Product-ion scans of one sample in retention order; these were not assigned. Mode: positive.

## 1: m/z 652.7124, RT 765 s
<mz_values>188.104 232.131 235.796 254.145 276.153 552.319 584.845 595.599 603.020 636.686 637.339 652.712</mz_values>
<intensity_values>9 15 5 6 5 8 6 6 6 11 7 999</intensity_values>

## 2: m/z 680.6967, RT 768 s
<mz_values>401.238 612.903 635.461 642.322 643.367 645.308 650.844 660.396 660.737 661.063 663.731 665.361 665.694 666.026 670.167 671.683 678.628 680.699</mz_values>
<intensity_values>15 16 29 29 29 20 28 73 21 20 16 128 92 55 21 31 29 999</intensity_values>

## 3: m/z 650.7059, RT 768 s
<mz_values>89.061 133.084 166.095 248.802 596.636 600.674 630.710 647.126 648.450 648.767 650.706</mz_values>
<intensity_values>18 17 29 14 29 16 29 30 29 29 999</intensity_values>

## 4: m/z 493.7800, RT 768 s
<mz_values>89.058 205.101 232.134 263.811 291.152 302.172 314.863 343.844 379.462 442.240 471.762 478.780 479.036 485.275 489.340 489.802 490.054 493.778</mz_values>
<intensity_values>15 17 19 28 19 17 22 26 18 16 25 19 29 15 20 151 173 999</intensity_values>

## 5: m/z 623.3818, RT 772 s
<mz_values>89.060 155.096 175.094 177.111 199.126 243.148 265.164 287.177 309.191 463.280 499.975 515.353 536.373 552.358 611.992 616.279 619.103 623.381</mz_values>
<intensity_values>17 29 20 28 18 19 24 27 14 17 25 16 15 19 23 37 20 999</intensity_values>

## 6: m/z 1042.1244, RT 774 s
<mz_values>109.097 188.105 275.182 912.485 1036.337 1039.546 1042.123</mz_values>
<intensity_values>6 7 9 11 11 10 999</intensity_values>

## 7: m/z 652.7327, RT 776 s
<mz_values>89.059 124.078 132.069 133.087 177.110 212.134 221.143 265.171 331.697 561.901 566.895 570.339 574.020 600.503 602.090 635.171 644.341 652.732</mz_values>
<intensity_values>20 22 28 32 64 25 33 39 15 15 29 29 29 11 29 29 29 999</intensity_values>

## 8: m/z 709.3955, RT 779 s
<mz_values>601.038 615.341 653.956 687.717 688.061 688.380 694.720 695.068 697.372 698.995 702.156 703.166 703.525 705.443 706.571 707.074 707.843 709.395</mz_values>
<intensity_values>24 38 39 56 31 34 66 54 25 22 38 38 39 37 38 38 23 999</intensity_values>

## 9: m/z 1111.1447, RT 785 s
<mz_values>1059.428 1108.807 1111.145</mz_values>
<intensity_values>5 18 999</intensity_values>

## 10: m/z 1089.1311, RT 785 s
<mz_values>505.452 1054.240 1086.225 1089.131</mz_values>
<intensity_values>15 7 25 999</intensity_values>

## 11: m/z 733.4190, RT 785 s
<mz_values>133.082 166.086 207.783 365.222 573.363 600.135 680.802 689.534 729.054 730.832 730.945 733.420</mz_values>
<intensity_values>12 6 6 10 8 19 13 19 19 20 6 999</intensity_values>

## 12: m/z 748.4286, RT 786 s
<mz_values>133.083 432.212 615.430 658.689 677.354 727.411 741.700 745.027 748.429</mz_values>
<intensity_values>7 7 17 8 7 6 17 17 999</intensity_values>

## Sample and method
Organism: Mus musculus
MS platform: 6545 Q-TOF LC/MS
This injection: treatment: sham (no EV treatment); extract: chloroform-methanol-water (1:3:1); material: bronchoalveolar lavage fluid; health: ARDS model; latitude and longitude as deposited: 40.00 N, 83.02 W
Data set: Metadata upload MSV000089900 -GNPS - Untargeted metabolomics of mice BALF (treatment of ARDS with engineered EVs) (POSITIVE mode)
